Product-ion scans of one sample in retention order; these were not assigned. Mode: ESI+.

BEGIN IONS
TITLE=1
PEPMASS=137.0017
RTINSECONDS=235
76.996 70
77.987 262
78.984 35
85.976 27
86.003 66
86.926 50
86.993 934
87.095 21
87.995 35
88.061 48
95.009 999
95.107 48
95.965 28
95.998 583
97.004 203
104.014 501
105.040 30
108.996 31
109.986 31
116.006 67
116.887 36
120.965 32
125.009 132
END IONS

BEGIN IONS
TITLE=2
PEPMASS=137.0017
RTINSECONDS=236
76.037 59
77.000 152
77.988 276
85.973 39
86.003 193
86.992 665
87.019 37
87.065 22
87.927 68
94.006 53
95.008 999
95.998 604
96.939 20
97.992 61
104.013 568
116.008 150
120.044 48
120.962 17
124.994 46
125.013 34
END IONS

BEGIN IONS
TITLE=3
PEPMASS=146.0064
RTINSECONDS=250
70.952 87
71.928 94
72.936 69
77.987 113
86.003 261
90.945 220
95.009 999
104.013 258
108.958 84
132.955 54
134.919 143
134.947 80
136.927 165
137.923 50
139.939 107
144.058 36
END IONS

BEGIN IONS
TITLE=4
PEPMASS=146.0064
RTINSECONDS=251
86.002 204
86.991 484
88.937 170
95.010 999
95.998 213
104.013 485
108.961 97
110.960 98
116.006 160
123.953 106
124.937 85
124.989 63
142.916 75
END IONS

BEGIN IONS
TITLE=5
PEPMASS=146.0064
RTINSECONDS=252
70.957 270
86.004 134
86.993 422
87.905 83
88.003 243
88.953 265
90.951 308
95.009 590
95.997 999
97.005 183
104.016 199
116.004 230
118.947 110
120.921 126
120.962 112
137.922 242
END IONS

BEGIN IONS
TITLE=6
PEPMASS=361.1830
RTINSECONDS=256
107.071 36
144.081 76
157.088 34
172.075 43
186.055 31
186.099 58
200.070 128
201.078 77
201.151 74
202.081 47
214.093 75
215.092 69
227.093 43
228.065 100
229.069 117
243.072 33
263.107 40
265.093 31
270.147 56
271.157 70
290.095 39
291.106 191
299.154 62
304.113 54
305.126 84
317.122 117
318.126 48
361.183 999
END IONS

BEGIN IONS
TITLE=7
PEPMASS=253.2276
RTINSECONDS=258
71.063 98
91.941 31
92.902 19
112.066 62
122.944 31
137.926 191
141.920 44
147.116 24
155.892 35
158.947 58
159.121 38
172.085 28
174.910 114
177.894 33
180.957 22
189.937 34
192.916 56
193.908 50
195.901 32
208.924 25
213.118 44
253.227 999
END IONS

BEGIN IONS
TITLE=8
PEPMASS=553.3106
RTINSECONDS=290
79.020 54
91.056 41
147.115 39
149.049 47
153.068 25
175.015 49
223.070 34
225.037 37
238.770 17
251.046 999
251.980 18
252.047 168
253.050 23
278.741 23
285.005 49
299.060 47
307.109 725
308.114 49
355.072 20
363.077 30
363.172 971
364.171 171
371.100 22
419.235 685
420.240 211
421.248 22
475.301 427
476.299 104
END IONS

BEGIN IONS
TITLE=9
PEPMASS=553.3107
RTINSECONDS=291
79.020 36
91.053 31
119.090 13
147.118 42
161.006 16
223.027 17
223.068 30
225.043 49
251.046 967
252.047 124
253.136 13
269.063 30
283.032 24
285.022 13
299.064 22
307.110 574
308.062 14
308.112 72
355.068 30
356.069 16
363.173 999
364.176 120
384.197 16
413.809 13
419.236 553
420.238 170
475.301 336
476.302 97
END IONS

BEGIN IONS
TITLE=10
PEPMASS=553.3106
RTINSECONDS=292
79.020 46
89.051 16
102.091 22
147.114 24
148.118 20
175.019 36
208.132 19
225.044 17
251.047 999
252.051 86
287.003 16
299.027 19
299.061 56
307.111 517
308.108 97
321.218 22
363.106 17
363.173 822
364.176 106
365.197 17
371.105 32
419.236 649
420.193 17
420.241 129
431.914 20
475.298 417
476.305 76
477.314 30
END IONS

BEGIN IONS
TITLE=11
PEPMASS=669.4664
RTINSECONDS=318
90.985 10
100.997 10
121.132 20
133.974 11
135.108 19
141.128 10
177.096 10
184.892 20
186.043 10
186.138 10
199.172 10
227.146 11
275.242 11
311.295 16
312.973 9
317.209 54
318.212 10
319.225 335
320.232 22
321.237 18
331.238 9
351.253 13
365.158 8
366.863 8
373.211 9
373.243 27
547.277 8
669.471 999
END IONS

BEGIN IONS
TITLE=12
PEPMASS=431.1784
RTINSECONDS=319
105.071 12
107.087 20
109.070 13
110.104 21
114.968 14
144.982 15
152.953 15
153.959 11
170.056 12
181.085 14
188.056 10
192.922 12
196.966 15
271.807 16
274.076 12
369.113 21
374.114 24
399.121 22
401.134 59
403.139 16
406.129 17
415.102 24
415.148 351
416.046 18
416.154 177
417.143 15
427.197 18
431.183 999
END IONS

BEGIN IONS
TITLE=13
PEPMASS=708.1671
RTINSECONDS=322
71.981 6
109.102 7
177.209 7
225.042 12
226.047 17
227.038 13
228.037 8
240.103 7
243.215 6
245.231 6
248.904 7
300.062 35
301.062 14
302.074 9
304.061 13
330.839 7
350.939 10
357.070 25
361.032 14
368.259 7
373.451 9
374.092 7
419.817 8
431.101 11
432.091 6
449.112 12
625.967 7
708.172 999
END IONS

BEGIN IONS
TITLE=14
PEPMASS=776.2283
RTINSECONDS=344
73.047 203
91.056 361
109.068 83
167.053 409
223.063 415
225.041 638
226.044 160
266.997 96
281.052 217
283.029 147
285.012 650
287.014 98
299.061 999
300.061 266
301.061 80
303.021 102
355.071 763
356.073 137
357.062 129
359.028 435
360.031 169
371.102 440
372.102 99
373.102 81
429.090 329
430.091 89
445.122 157
503.104 90
END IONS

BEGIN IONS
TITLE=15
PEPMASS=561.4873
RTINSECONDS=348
90.976 64
91.054 67
93.073 37
95.087 97
97.101 51
99.084 50
109.092 35
121.061 43
143.111 32
159.116 55
161.132 30
177.086 30
181.121 38
199.149 42
235.974 36
273.267 46
319.250 34
335.299 35
391.351 45
404.244 38
405.381 57
419.390 68
435.353 39
445.408 40
449.359 31
515.338 48
543.193 55
561.489 999
END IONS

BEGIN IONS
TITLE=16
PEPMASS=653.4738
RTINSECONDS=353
303.229 54
373.174 23
373.235 999
374.240 145
375.242 16
653.477 582
END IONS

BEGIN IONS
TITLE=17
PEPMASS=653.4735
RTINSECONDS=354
303.230 28
373.236 999
374.239 156
375.239 17
653.477 532
END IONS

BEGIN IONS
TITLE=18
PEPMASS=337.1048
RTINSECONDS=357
79.054 163
90.976 103
103.950 91
105.991 102
111.119 73
122.940 77
136.959 80
138.941 74
141.955 71
152.952 280
154.967 129
154.988 120
155.071 51
155.987 71
156.135 97
166.940 43
170.958 74
180.947 105
221.023 114
226.157 80
230.959 85
267.091 101
274.895 76
300.842 46
337.106 999
END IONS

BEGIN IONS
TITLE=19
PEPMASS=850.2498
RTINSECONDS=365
73.046 207
91.056 373
149.045 109
167.056 260
223.064 309
224.064 92
225.042 500
226.047 100
239.098 127
266.998 120
281.052 116
283.037 134
285.011 573
297.081 191
299.062 936
300.068 201
303.020 87
341.017 84
355.071 999
356.069 188
357.069 82
359.029 339
360.027 90
371.104 622
372.104 149
373.102 98
429.090 341
445.123 203
END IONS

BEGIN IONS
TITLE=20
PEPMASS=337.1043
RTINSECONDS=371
113.973 92
121.966 69
140.951 45
152.143 98
153.018 57
154.965 64
155.945 154
160.982 75
164.973 72
166.988 79
169.029 80
172.960 69
176.996 76
180.950 57
184.887 117
219.025 147
226.153 59
245.079 77
259.129 89
269.003 64
272.959 56
276.988 83
295.200 75
296.335 91
297.840 69
314.911 67
337.104 999
END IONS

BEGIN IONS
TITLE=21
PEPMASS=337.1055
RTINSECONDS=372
95.934 403
113.002 428
116.985 492
124.951 260
151.147 577
152.958 782
153.982 223
154.966 999
155.989 471
169.967 434
170.968 250
174.991 339
180.082 244
180.946 385
184.884 303
190.088 406
199.947 315
200.970 446
233.008 950
233.993 406
272.882 290
282.071 189
291.156 471
293.250 422
END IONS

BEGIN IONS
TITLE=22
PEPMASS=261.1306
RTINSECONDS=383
105.067 56
110.957 41
124.938 43
126.932 37
137.932 31
141.939 32
147.112 42
152.954 62
152.983 85
154.943 41
156.960 93
164.106 47
166.958 39
170.994 166
174.888 31
175.112 39
191.084 38
193.961 29
194.012 51
204.008 30
210.885 136
212.957 38
215.890 48
230.866 33
231.030 31
232.967 40
238.008 36
261.131 999
END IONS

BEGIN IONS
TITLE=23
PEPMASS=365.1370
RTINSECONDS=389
88.110 66
90.977 108
105.046 104
119.963 80
122.943 76
129.987 49
139.929 76
145.008 74
162.051 57
163.002 147
164.918 127
170.964 81
216.919 44
234.066 155
238.871 57
272.890 112
273.884 114
288.873 38
290.888 171
291.897 102
299.868 80
300.883 209
302.872 66
319.868 42
342.790 62
365.137 999
END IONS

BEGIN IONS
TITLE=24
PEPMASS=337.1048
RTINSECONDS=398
90.977 77
124.933 95
152.954 285
155.960 62
155.993 80
157.025 163
170.991 91
182.942 64
182.965 51
184.886 48
195.107 100
199.959 95
214.986 108
222.913 91
231.966 95
240.955 78
269.081 56
296.346 178
331.961 63
337.104 999
END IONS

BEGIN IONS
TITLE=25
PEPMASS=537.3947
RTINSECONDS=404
107.969 48
137.012 65
156.989 80
159.038 58
162.998 48
167.003 45
173.998 46
204.988 36
205.060 73
214.047 67
214.092 37
218.920 41
226.881 41
234.931 76
279.898 38
282.279 438
288.829 42
299.307 117
308.791 56
335.046 44
347.182 39
351.111 43
383.178 51
385.341 45
403.087 39
427.794 86
434.813 47
537.395 999
END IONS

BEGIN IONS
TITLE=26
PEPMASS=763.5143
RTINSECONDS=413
82.944 25
101.071 999
102.072 35
102.128 286
103.125 13
226.953 17
419.995 12
561.257 11
685.345 22
685.437 773
686.447 292
687.440 41
END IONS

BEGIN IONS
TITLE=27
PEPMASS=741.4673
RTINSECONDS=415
147.116 54
251.047 91
307.109 45
327.077 161
328.084 28
363.171 21
383.141 405
384.143 73
439.203 842
440.206 155
494.741 22
495.195 80
495.266 973
496.266 255
497.268 25
551.280 53
551.330 445
552.340 152
553.330 53
607.391 594
608.393 135
609.403 34
663.247 29
663.454 999
664.457 313
665.479 49
681.013 22
685.439 75
END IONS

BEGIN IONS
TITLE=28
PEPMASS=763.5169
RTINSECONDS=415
101.070 999
102.071 165
102.092 18
102.126 383
103.134 27
104.992 22
162.997 20
202.123 20
237.051 34
298.996 18
344.141 17
346.956 20
368.142 24
411.156 24
443.308 17
543.292 28
544.010 26
664.330 20
683.320 18
685.364 22
685.435 639
686.331 16
686.383 41
686.440 199
687.450 117
697.030 16
705.476 17
763.519 19
END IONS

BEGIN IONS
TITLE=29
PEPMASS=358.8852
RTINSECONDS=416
122.941 212
137.929 223
139.919 166
152.951 773
153.957 367
155.019 118
155.953 337
163.075 186
166.950 124
169.959 156
170.963 419
172.959 190
185.949 406
190.017 149
211.895 168
212.875 121
222.271 141
222.981 167
226.869 151
243.823 131
252.876 203
254.892 228
270.886 707
280.871 281
288.894 369
298.881 999
300.877 180
316.893 451
END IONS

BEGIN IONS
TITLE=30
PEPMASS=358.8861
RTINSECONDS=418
74.936 78
92.950 116
122.942 148
123.939 115
137.926 162
138.937 97
152.953 706
153.957 761
156.944 430
158.996 89
163.955 170
170.962 301
185.948 109
209.865 72
213.908 101
222.972 121
226.855 75
252.875 159
254.870 136
254.891 121
258.112 102
270.887 447
272.901 104
280.871 329
288.901 249
298.880 999
300.881 73
316.892 116
END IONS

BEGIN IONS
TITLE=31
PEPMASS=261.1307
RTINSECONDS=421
91.052 32
92.948 50
105.033 43
105.054 39
122.918 67
145.065 31
147.083 64
148.080 40
152.954 93
152.983 205
154.950 196
156.963 226
170.993 84
172.952 40
182.955 81
187.081 36
188.994 58
189.099 32
194.012 76
200.952 42
217.148 32
220.875 34
227.140 39
228.896 66
234.073 33
246.911 56
256.889 34
261.131 999
END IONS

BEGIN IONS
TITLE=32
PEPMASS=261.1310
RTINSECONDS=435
92.911 300
92.948 409
103.052 312
110.962 282
115.971 337
116.974 610
120.921 294
123.051 368
125.947 409
131.052 939
132.052 423
152.957 434
154.950 871
156.964 676
161.100 403
170.998 999
172.006 339
172.962 465
176.012 769
177.000 253
177.083 423
182.947 483
184.942 865
216.972 425
220.167 534
228.904 327
229.125 319
233.905 465
END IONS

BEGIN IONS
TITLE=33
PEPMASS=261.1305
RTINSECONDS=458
79.021 329
91.054 200
105.072 262
107.052 999
117.074 185
119.089 446
122.921 149
123.047 164
135.014 227
146.074 340
147.083 209
152.991 220
154.951 584
155.958 324
156.963 840
160.952 325
162.981 240
170.996 446
171.965 149
173.091 234
176.004 186
190.995 194
193.893 187
194.023 344
203.070 168
210.890 190
217.162 142
228.901 506
END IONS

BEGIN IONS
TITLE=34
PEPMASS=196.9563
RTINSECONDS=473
74.939 196
79.026 87
87.905 85
91.952 75
92.923 100
95.941 80
101.940 82
104.014 100
106.990 85
108.956 67
116.002 90
120.941 93
121.966 92
132.960 107
134.956 999
136.919 88
136.971 99
141.929 78
150.927 97
150.949 265
152.964 821
154.921 76
155.944 158
161.093 70
168.958 116
169.007 132
173.955 80
174.954 108
END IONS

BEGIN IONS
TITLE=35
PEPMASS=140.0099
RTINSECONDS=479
76.962 66
78.970 54
78.993 640
79.021 95
80.992 393
88.998 77
89.997 57
92.982 90
96.001 125
96.966 48
97.007 999
97.995 90
98.009 115
99.003 916
101.995 159
104.013 67
106.957 99
110.009 312
110.980 84
115.022 80
117.015 146
118.016 135
119.012 76
122.974 110
124.962 423
124.998 212
125.969 92
END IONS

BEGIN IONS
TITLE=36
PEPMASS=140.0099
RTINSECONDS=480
78.960 38
78.998 257
80.992 501
84.974 70
87.989 62
88.967 59
95.000 51
96.971 82
97.007 999
97.988 44
98.002 99
99.003 628
101.993 84
104.957 101
108.998 43
109.017 88
110.007 120
115.021 73
120.990 47
124.964 297
125.972 66
126.950 72
127.142 38
130.147 54
137.944 37
END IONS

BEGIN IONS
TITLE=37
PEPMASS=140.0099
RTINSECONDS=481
78.997 538
80.991 50
87.997 51
88.991 82
90.987 53
95.007 50
96.972 128
97.007 999
97.993 72
99.001 459
101.994 85
103.979 76
106.953 52
106.992 68
109.960 40
109.980 88
110.983 62
115.003 51
117.014 173
119.013 149
122.974 92
124.964 424
124.999 57
125.974 73
127.954 67
127.988 53
129.966 61
END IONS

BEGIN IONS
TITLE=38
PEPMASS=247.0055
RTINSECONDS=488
90.902 89
99.005 67
108.913 73
109.976 33
124.971 31
125.000 157
125.972 39
126.926 74
127.987 42
140.994 162
143.012 432
143.982 325
144.938 22
153.893 290
158.951 20
159.006 999
168.916 268
168.991 273
169.916 32
171.904 295
171.981 54
172.908 22
186.928 668
186.970 22
187.002 579
189.917 98
191.922 22
204.930 23
END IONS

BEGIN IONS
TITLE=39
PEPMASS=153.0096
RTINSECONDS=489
72.936 205
78.996 426
79.020 169
87.906 110
88.964 49
88.991 95
90.948 334
90.978 57
97.007 999
100.942 53
101.014 79
104.996 266
107.976 51
108.956 128
108.988 117
109.011 109
110.019 149
118.017 119
122.968 57
123.009 176
132.015 44
138.950 43
139.000 90
140.979 370
141.017 307
141.985 91
142.996 50
150.962 88
END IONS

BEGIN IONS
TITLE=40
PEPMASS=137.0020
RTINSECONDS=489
72.936 37
77.988 183
79.021 72
86.005 368
86.993 999
87.926 21
87.973 13
88.000 138
95.008 896
95.999 768
96.998 86
97.993 37
100.934 20
103.926 43
104.014 531
105.003 29
106.101 15
109.959 30
109.988 35
116.004 386
120.965 30
125.010 256
END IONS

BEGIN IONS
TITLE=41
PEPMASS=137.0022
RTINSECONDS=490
69.984 65
74.011 53
76.994 29
77.986 227
78.014 68
79.006 38
84.972 26
86.004 242
86.991 524
90.946 31
95.008 999
95.119 38
95.927 51
95.999 618
97.003 112
98.007 29
98.942 39
103.973 36
104.014 429
106.007 35
107.000 62
108.994 26
113.015 34
116.007 195
117.998 28
118.988 23
120.964 83
125.009 81
END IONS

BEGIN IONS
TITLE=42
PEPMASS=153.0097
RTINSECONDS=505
71.015 37
78.997 346
79.019 159
82.089 51
88.995 69
90.948 173
90.978 52
92.980 26
97.007 999
99.011 28
101.013 133
104.961 57
104.996 196
106.945 40
106.973 91
109.010 102
110.018 128
111.150 50
115.015 91
122.968 62
123.008 230
126.999 42
132.014 23
132.930 35
139.000 85
140.980 277
141.016 307
141.988 135
END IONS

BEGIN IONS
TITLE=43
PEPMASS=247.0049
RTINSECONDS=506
79.020 43
84.081 33
88.950 28
90.903 105
108.915 68
125.000 281
130.979 34
140.995 158
143.010 403
143.982 593
153.892 71
153.966 50
157.017 113
159.006 999
166.994 34
167.954 44
168.917 203
168.991 320
171.905 322
173.899 28
186.926 437
186.960 34
187.003 683
187.932 40
188.006 38
188.926 38
189.915 83
204.941 58
END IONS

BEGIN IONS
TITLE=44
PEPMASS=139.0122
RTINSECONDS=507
76.964 50
77.983 30
78.949 28
78.995 352
79.020 125
82.009 24
88.004 23
88.994 21
95.998 30
96.979 17
97.007 999
97.995 65
98.978 19
99.000 78
101.000 32
103.978 19
104.958 117
105.003 36
106.975 40
108.991 107
109.012 54
115.021 41
118.000 29
118.018 49
120.953 25
122.966 86
123.977 22
133.987 27
END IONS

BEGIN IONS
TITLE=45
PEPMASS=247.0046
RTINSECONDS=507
90.903 174
92.081 44
93.986 36
97.006 34
99.005 59
105.032 30
108.912 27
109.979 56
124.092 31
125.002 270
125.971 166
126.927 61
135.923 43
140.995 229
143.012 560
143.983 409
150.947 40
153.894 317
159.006 999
166.993 33
168.917 140
168.992 312
169.961 29
171.905 278
173.899 34
186.930 439
187.003 578
189.917 84
END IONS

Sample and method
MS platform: Maxis II HD Bruker q-TOF
Run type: standard
Study: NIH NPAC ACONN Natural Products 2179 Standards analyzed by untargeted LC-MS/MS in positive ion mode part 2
